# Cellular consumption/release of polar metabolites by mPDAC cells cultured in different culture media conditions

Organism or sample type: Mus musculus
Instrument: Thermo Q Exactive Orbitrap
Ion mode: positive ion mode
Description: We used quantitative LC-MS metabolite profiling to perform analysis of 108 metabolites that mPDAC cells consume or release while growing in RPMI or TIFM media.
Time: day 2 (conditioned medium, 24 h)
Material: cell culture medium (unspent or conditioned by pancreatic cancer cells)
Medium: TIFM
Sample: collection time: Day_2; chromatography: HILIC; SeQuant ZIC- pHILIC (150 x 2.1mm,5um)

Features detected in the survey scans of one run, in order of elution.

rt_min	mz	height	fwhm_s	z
12.97	190.050	7.2e4	23	-
12.97	662.502	6.8e4	13	-
12.97	391.071	6.7e4	12	-
12.97	259.191	5.6e4	65	-
12.97	347.107	5.4e4	7	-
12.97	168.070	5.2e4	46	-
12.97	86.097	4.9e4	20	-
12.97	173.129	4.8e4	32	-
12.97	245.196	4.5e4	34	-
12.97	82.048	4.5e4	10	-
12.97	257.223	4.4e4	13	-
12.97	469.814	4.3e4	28	-
12.97	264.964	4.1e4	31	-
12.97	146.713	4.0e4	13	-
12.97	464.316	3.9e4	13	-
12.97	109.809	3.9e4	12	-
12.99	135.085	9.4e5	14	-
12.99	137.111	8.2e5	22	-
12.99	241.155	4.8e5	332	-
12.99	274.275	2.9e5	288	-
12.99	211.075	1.3e5	23	-
12.99	159.502	1.3e5	7	-
12.99	217.054	1.2e5	20	-
12.99	246.244	1.1e5	23	-
12.99	332.186	9.9e4	101	-
12.99	185.129	8.3e4	49	-
12.99	350.415	6.3e4	26	-
12.99	294.447	5.7e4	25	-
12.99	151.016	5.6e4	14	-
12.99	283.166	5.2e4	57	-
12.99	394.354	4.9e4	42	-
12.99	206.282	4.7e4	11	-
12.99	144.157	4.6e4	18	-
12.99	369.076	4.4e4	11	-
12.99	277.181	4.1e4	8	-
12.99	194.159	3.9e4	7	-
13.01	120.104	7.4e5	16	-
13.01	265.188	3.1e5	10	-
13.01	155.079	2.6e5	17	1
13.01	344.186	2.2e5	11	-
